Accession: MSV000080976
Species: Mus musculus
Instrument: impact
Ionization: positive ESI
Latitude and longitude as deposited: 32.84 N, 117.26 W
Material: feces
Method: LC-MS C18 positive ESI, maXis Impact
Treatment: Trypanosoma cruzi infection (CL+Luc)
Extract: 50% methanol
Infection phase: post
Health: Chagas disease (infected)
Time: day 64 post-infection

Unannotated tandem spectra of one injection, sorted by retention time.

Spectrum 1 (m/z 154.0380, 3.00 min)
strong (>30%): 128.0543 146.0639
medium (5-30%): 129.0550 130.0694 132.0467 145.0560 147.0697
weak (<5%): 117.0629 118.0695

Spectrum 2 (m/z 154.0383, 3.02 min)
strong (>30%): 128.0540 129.0609 146.0639
medium (5-30%): 107.0554 130.0687 132.0489 145.0558 147.0672

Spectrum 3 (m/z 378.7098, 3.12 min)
strong (>30%): 86.1018 120.0854 243.0915 244.1686 377.1487
medium (5-30%): 70.0711 110.0753 129.1057 130.0909 143.1221 172.0907 185.0973 200.0762 244.0929

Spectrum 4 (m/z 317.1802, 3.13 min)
strong (>30%): 70.0704 84.0866 86.1018 110.0758 118.0733 120.0849 123.0484 129.1064 130.0903 147.1177 169.1374 175.0795 244.1694
medium (5-30%): 231.1554

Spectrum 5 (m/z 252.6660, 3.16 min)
strong (>30%): 84.0858 107.0533 120.0851 130.0907 234.9539
medium (5-30%): 70.0719 86.1011 103.0600 110.0755 129.1065 130.0699 147.1169 195.0372 210.0554

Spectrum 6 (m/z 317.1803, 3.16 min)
strong (>30%): 70.0720 86.1016 110.0758 118.0741 120.0857 129.1067 130.0894 147.1158 175.0797 271.1104
medium (5-30%): 84.0859 123.0479 169.1377 244.1666

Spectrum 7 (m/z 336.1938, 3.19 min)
strong (>30%): 72.0866 86.1015 120.0856 143.1216 159.0959 166.0908
medium (5-30%): 84.0860 123.0489 129.1056 130.0708 136.0800 170.0640 171.1168 175.0787

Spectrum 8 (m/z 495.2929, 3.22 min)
strong (>30%): 495.2981
medium (5-30%): 86.1019 129.1068 136.0800 147.1175 155.1223 183.1167 187.1474 228.1363 421.2147 452.2554 466.2732 467.2736 478.2706

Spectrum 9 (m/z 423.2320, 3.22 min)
strong (>30%): 86.1017 120.0851 129.1071 136.0800 143.1225 147.1171 159.0946
medium (5-30%): 72.0874 84.0855 110.0752 130.0898 171.1178 215.1069 217.1391

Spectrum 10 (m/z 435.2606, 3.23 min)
strong (>30%): 86.1014 120.0848 129.1074 185.1687 199.1113 204.1374 227.1067 318.1794
medium (5-30%): 70.0714 136.0801 141.1062 147.1169 169.1012 301.1538

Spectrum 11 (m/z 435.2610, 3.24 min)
strong (>30%): 84.0870 86.1020 120.0855 129.1066 130.0905 136.0798 141.1066 147.1179 185.1693 199.1112 204.1382 227.1068
medium (5-30%): 70.0704 318.1789

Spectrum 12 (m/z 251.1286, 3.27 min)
strong (>30%): 205.0210 223.0308 241.0420
medium (5-30%): 110.0759 120.0843 151.0101 169.0228 177.0261 187.0093 187.0336 191.0296 206.0228 209.0420 215.0609
